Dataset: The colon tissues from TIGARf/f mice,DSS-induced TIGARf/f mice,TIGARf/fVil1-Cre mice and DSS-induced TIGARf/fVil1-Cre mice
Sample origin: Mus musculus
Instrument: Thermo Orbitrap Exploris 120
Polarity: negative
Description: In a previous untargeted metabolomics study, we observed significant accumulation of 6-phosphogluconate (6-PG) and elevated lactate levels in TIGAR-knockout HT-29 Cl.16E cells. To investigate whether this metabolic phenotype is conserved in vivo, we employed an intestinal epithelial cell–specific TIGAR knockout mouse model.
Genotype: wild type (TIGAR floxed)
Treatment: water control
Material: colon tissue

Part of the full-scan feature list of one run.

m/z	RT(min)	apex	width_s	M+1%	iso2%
425.2572	12.93	1.2e5	42	-	-
199.1703	12.94	3.4e5	45	-	-
255.1239	12.94	2.3e5	45	-	-
312.1720	12.95	3.2e5	56	-	-
124.0016	12.95	2.6e5	20	-	-
224.0565	12.95	1.7e5	77	-	-
203.0874	12.95	1.6e5	18	-	-
297.2435	12.95	1.2e5	47	-	-
157.1234	12.96	5.0e5	44	-	-
435.3589	12.96	4.4e5	47	-	-
442.2908	12.96	1.3e5	48	-	-
341.1949	12.96	1.3e5	43	-	-
87.0451	12.96	1.3e5	33	-	-
473.2821	12.96	1.3e5	47	-	-
146.9261	12.97	1.5e5	44	-	-
76.9700	12.98	4.6e5	6	-	-
174.9067	12.98	1.1e5	45	-	-
206.1631	12.99	2.3e5	59	-	-
256.2363	13.00	7.7e5	48	-	-
85.0043	13.01	9.1e5	3	-	-
171.1027	13.01	2.3e5	35	-	-
273.1344	13.01	1.3e5	45	-	-
468.3522	13.01	1.2e5	42	-	-
80.9168	13.01	2.7e5	119	-	-
253.1445	13.02	6.9e5	43	-	-
422.3021	13.02	1.1e5	50	-	-
327.1800	13.03	1.4e5	47	-	-
85.0043	13.03	8.7e5	2	-	-
101.0608	13.05	3.4e5	3	-	-
438.9230	13.05	1.6e5	51	-	-
166.0622	13.05	1.3e5	46	-	-
210.1580	13.05	1.2e5	34	-	-
248.0800	13.06	1.3e5	22	-	-
101.0608	13.08	3.4e5	3	-	-
320.2208	13.09	1.3e5	31	-	-
76.9700	13.10	4.1e5	10	-	-
337.2057	13.10	2.4e5	57	-	-
242.1762	13.10	2.3e5	29	-	-
300.9793	13.10	1.3e5	60	-	-
117.9287	13.11	4.8e5	41	-	-
74.0328	13.12	1.2e5	20	-	-
155.0326	13.12	2.2e5	19	-	-
101.0608	13.13	3.7e5	26	-	-
225.1108	13.14	4.3e5	61	-	-
111.0200	13.16	1.2e5	84	-	-
85.0043	13.16	7.1e5	2	-	-
117.9287	13.17	4.6e5	1	-	-
85.0043	13.20	8.5e5	2	-	-
115.0401	13.21	1.5e5	3	-	-
117.9287	13.21	4.8e5	2	-	-
186.1135	13.21	2.5e5	1	-	-
436.8696	13.22	1.5e5	9	-	-
496.8356	13.22	1.2e5	14	36	-
474.8536	13.22	1.1e5	43	-	-
336.9098	13.22	8.6e5	37	16	11
414.8864	13.22	1.8e5	13	28	-
456.8428	13.22	1.7e5	49	31	-
315.9273	13.22	1.5e5	57	-	-
314.9278	13.23	8.2e5	61	-	-
396.8761	13.23	2.7e5	45	-	-
358.8911	13.23	2.4e5	28	19	-
194.9059	13.23	1.3e5	22	-	-
434.8870	13.23	1.3e5	44	-	-
126.9762	13.23	1.1e5	42	-	-
358.9455	13.23	5.1e5	58	14	58
124.0016	13.23	4.8e5	6	-	-
276.9430	13.23	4.0e5	49	-	-
440.9488	13.23	2.6e5	58	17	67
440.8948	13.23	1.6e5	23	-	-
418.9127	13.24	2.6e5	21	22	40
396.9305	13.24	2.0e5	13	22	-
117.9287	13.25	5.9e5	3	-	-
522.9516	13.26	1.1e5	28	-	-
119.0170	13.28	6.1e5	4	-	-
117.9287	13.30	5.7e5	3	-	-
73.0295	13.30	4.8e5	27	7	-
374.9183	13.32	1.5e5	57	-	-
382.9819	13.33	1.2e5	63	-	-
119.0170	13.33	6.0e5	3	-	-
198.9043	13.34	3.5e5	14	-	-
254.9610	13.34	2.3e5	87	-	-
244.8971	13.36	4.7e5	16	-	-
119.0170	13.37	6.2e5	5	-	-
117.9287	13.38	5.4e5	3	-	-
456.9225	13.38	1.2e5	96	-	-
120.0316	13.44	3.7e5	74	-	-
119.0170	13.47	5.9e5	2	8	-
117.9287	13.48	5.4e5	5	-	-
117.9287	13.53	5.3e5	6	-	-
119.9470	13.54	3.4e5	8	-	-
119.9470	13.57	3.5e5	4	-	-
119.0170	13.59	5.8e5	4	-	-
119.9470	13.64	3.6e5	2	-	-
117.9287	13.69	5.2e5	3	-	-
119.9470	13.69	3.7e5	5	-	-
119.0170	13.70	5.6e5	1	-	-
119.9470	13.74	3.4e5	2	-	-
73.0295	13.74	3.6e5	29	-	-
117.9287	13.76	5.4e5	5	-	-
119.0170	13.80	5.2e5	1	-	-
